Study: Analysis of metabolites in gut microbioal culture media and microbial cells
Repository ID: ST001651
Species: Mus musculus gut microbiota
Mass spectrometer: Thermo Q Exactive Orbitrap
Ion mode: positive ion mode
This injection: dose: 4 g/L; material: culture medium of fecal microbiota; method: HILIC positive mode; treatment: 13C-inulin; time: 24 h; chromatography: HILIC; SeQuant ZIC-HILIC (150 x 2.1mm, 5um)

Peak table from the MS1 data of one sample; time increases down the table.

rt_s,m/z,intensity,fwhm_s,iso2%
136,192.1415,1.5e6,9,-
136,452.3165,1.5e6,6,-
136,451.3132,1.5e6,7,-
136,209.1535,1.4e6,14,-
136,271.1648,1.3e6,11,-
136,265.1543,1.1e6,10,-
136,458.3364,1.1e6,6,-
136,99.0445,1.1e6,6,-
136,183.1015,1.0e6,13,-
136,155.1066,9.9e5,13,-
136,111.0807,9.2e5,11,-
136,153.1273,8.9e5,16,-
136,227.1277,8.2e5,7,-
137,426.3207,6.5e6,7,-
137,358.1756,2.8e6,10,-
137,180.0873,2.1e6,7,-
137,411.2600,1.6e6,6,-
137,302.1958,1.6e6,6,-
137,288.1912,1.4e6,9,-
137,328.1861,1.3e6,6,-
137,385.2437,1.3e6,7,-
137,358.1964,1.1e6,7,-
137,455.2487,9.4e5,7,-
137,367.2334,8.5e5,11,-
139,360.6868,7.4e6,7,-
139,243.1336,5.9e6,7,-
139,412.2370,5.7e6,7,-
139,233.1493,5.6e6,6,-
139,414.2527,4.9e6,7,-
139,578.2811,4.8e6,7,-
139,293.1540,4.7e6,6,-
139,312.1913,4.5e6,7,-
139,343.1972,4.3e6,6,-
139,274.1126,4.2e6,6,-
139,213.1231,4.2e6,20,-
139,239.1492,4.2e6,6,-
139,369.2003,3.9e6,6,-
139,430.1661,3.8e6,6,-
139,217.1544,3.7e6,6,-
139,120.0810,3.7e6,19,-
139,397.2187,3.7e6,7,-
139,813.4329,3.3e6,6,-
139,188.1280,3.3e6,10,-
139,441.2336,3.1e6,6,-
139,253.1660,3.1e6,6,-
139,429.1531,2.9e6,6,-
139,176.1191,2.9e6,6,-
139,209.0581,2.6e6,7,-
139,300.1549,2.3e6,6,-
139,257.1491,2.2e6,7,-
139,411.2340,2.2e6,6,-
139,544.2427,2.1e6,6,-
139,413.2498,2.1e6,7,-
139,427.2536,2.0e6,6,-
139,304.1321,2.0e6,11,-
139,357.2127,1.9e6,7,-
139,210.1034,1.9e6,6,-
139,210.1122,1.8e6,10,-
139,344.2273,1.8e6,6,-
139,417.1894,1.7e6,6,-
139,445.1923,1.5e6,6,-
139,392.1478,1.5e6,7,-
139,415.1739,1.4e6,6,-
139,330.2015,1.3e6,13,-
139,156.1018,1.3e6,23,-
139,314.1704,1.3e6,6,-
139,589.2804,1.2e6,6,-
139,240.1340,1.2e6,7,-
139,142.0264,1.1e6,13,-
139,208.0463,1.1e6,6,-
139,399.2339,1.1e6,6,-
139,415.2172,1.1e6,6,-
139,378.2025,1.0e6,10,-
139,240.0630,9.9e5,6,-
139,186.1124,9.8e5,17,-
139,369.1765,9.4e5,6,-
139,255.1336,8.2e5,10,-
140,401.2024,8.1e6,7,-
140,271.0962,7.2e6,7,-
140,279.1899,6.1e6,14,-
140,165.0684,5.8e6,7,-
140,269.0895,5.4e6,7,-
140,286.1757,5.0e6,6,-
140,194.0666,4.7e6,7,-
140,164.0649,4.7e6,7,-
140,189.1232,4.4e6,9,-
140,174.1124,4.1e6,6,-
140,267.0829,3.6e6,7,-
140,279.1337,3.6e6,10,-
140,292.1312,3.5e6,7,-
140,272.1601,3.4e6,7,-
140,247.1113,3.4e6,7,-
140,209.0918,3.3e6,9,-
140,269.1606,3.3e6,7,-
140,234.0354,3.3e6,10,-
140,305.1161,3.2e6,9,-
140,203.1390,3.0e6,7,-
140,183.1127,2.9e6,9,-
140,246.1444,2.7e6,7,-
140,330.1653,2.4e6,10,-
140,128.1071,2.4e6,7,-
140,204.1230,2.4e6,10,-
140,431.2127,2.4e6,9,-
140,192.0598,2.3e6,9,-
140,196.0967,2.3e6,7,-
140,300.1756,2.2e6,7,-
140,195.1226,2.1e6,7,-
140,194.0756,2.0e6,9,-
140,192.0687,2.0e6,7,-
140,190.0531,1.9e6,7,-
140,226.0474,1.9e6,7,-
140,206.0848,1.9e6,7,-
140,86.0970,1.9e6,26,-
140,231.1337,1.8e6,7,-
140,130.1138,1.8e6,6,-
140,346.1867,1.7e6,9,-
140,260.1602,1.7e6,7,-
140,208.0967,1.7e6,6,-
140,317.1338,1.6e6,9,-
140,245.1491,1.6e6,9,-
140,120.0390,1.6e6,19,-
140,360.2114,1.6e6,7,-
140,260.0519,1.5e6,7,-
140,336.1040,1.5e6,6,-
140,285.1117,1.4e6,7,-
140,286.1393,1.4e6,7,-
140,346.1968,1.4e6,6,-
140,172.0966,1.4e6,11,-
140,479.1798,1.3e6,6,-
140,253.1180,1.3e6,9,-
140,241.1179,1.3e6,7,-
140,133.1247,1.3e6,10,-
140,526.2614,1.2e6,6,-
140,230.1318,1.2e6,7,-
140,347.1914,1.1e6,7,-
140,186.0760,1.1e6,7,-
140,251.1136,1.1e6,6,-
140,167.0814,1.1e6,26,-
140,160.0968,1.1e6,7,-
140,173.1285,1.1e6,10,-
140,177.1419,1.1e6,11,-
140,275.1587,1.1e6,16,-
140,110.0716,1.0e6,10,-
140,254.1497,9.6e5,10,-
140,70.0652,9.5e5,19,-
140,228.1252,9.4e5,6,-
140,204.0689,8.4e5,9,-
142,228.1446,7.0e6,10,-
142,297.2198,6.5e6,16,-
142,226.1378,6.4e6,10,-
142,223.1277,5.4e6,10,-
142,275.1055,5.2e6,9,20
142,158.0811,5.1e6,14,-
142,190.1072,4.5e6,10,-
142,225.1346,3.4e6,10,-
142,273.0901,3.0e6,9,-
142,213.0868,2.2e6,7,-
142,296.2164,1.9e6,13,-
142,224.1315,1.9e6,7,-
142,325.0879,1.8e6,7,-
142,364.1613,1.8e6,9,-
142,381.1871,1.6e6,10,-
142,270.1814,1.4e6,10,-
142,183.0763,1.3e6,9,-
142,144.1018,1.3e6,20,-
142,318.1652,1.3e6,9,-
142,213.1593,1.2e6,17,-
142,263.1059,1.1e6,9,-
142,175.1351,9.3e5,13,-
142,142.0862,8.6e5,19,-
143,208.1541,6.1e6,13,-
143,177.0319,5.4e6,14,-
143,301.2511,5.0e6,16,-
143,176.0375,4.8e6,14,-
143,180.0597,4.7e6,11,-
143,278.1156,4.5e6,9,-
143,261.0901,3.8e6,10,-
143,306.1945,3.2e6,11,-
143,133.0422,3.1e6,10,-
143,255.0738,3.0e6,11,-
143,128.0706,2.9e6,13,-
143,182.0810,2.4e6,11,-
143,118.0323,2.1e6,13,-
143,217.1180,2.0e6,16,-
143,344.1810,2.0e6,11,-
143,191.1110,2.0e6,10,-
143,167.1177,1.9e6,14,-
143,266.1623,1.7e6,9,-
143,662.8208,1.6e6,9,-
143,175.1077,1.6e6,13,-
143,261.1437,1.5e6,14,-
143,256.0771,1.5e6,7,-
143,348.1757,1.1e6,7,-
143,111.1171,1.1e6,10,-
143,253.0671,9.2e5,9,-
144,267.1655,6.7e6,9,-
144,248.2035,5.4e6,14,-
144,176.0478,3.6e6,11,-
144,276.1620,2.9e6,17,-
144,277.1741,2.8e6,14,-
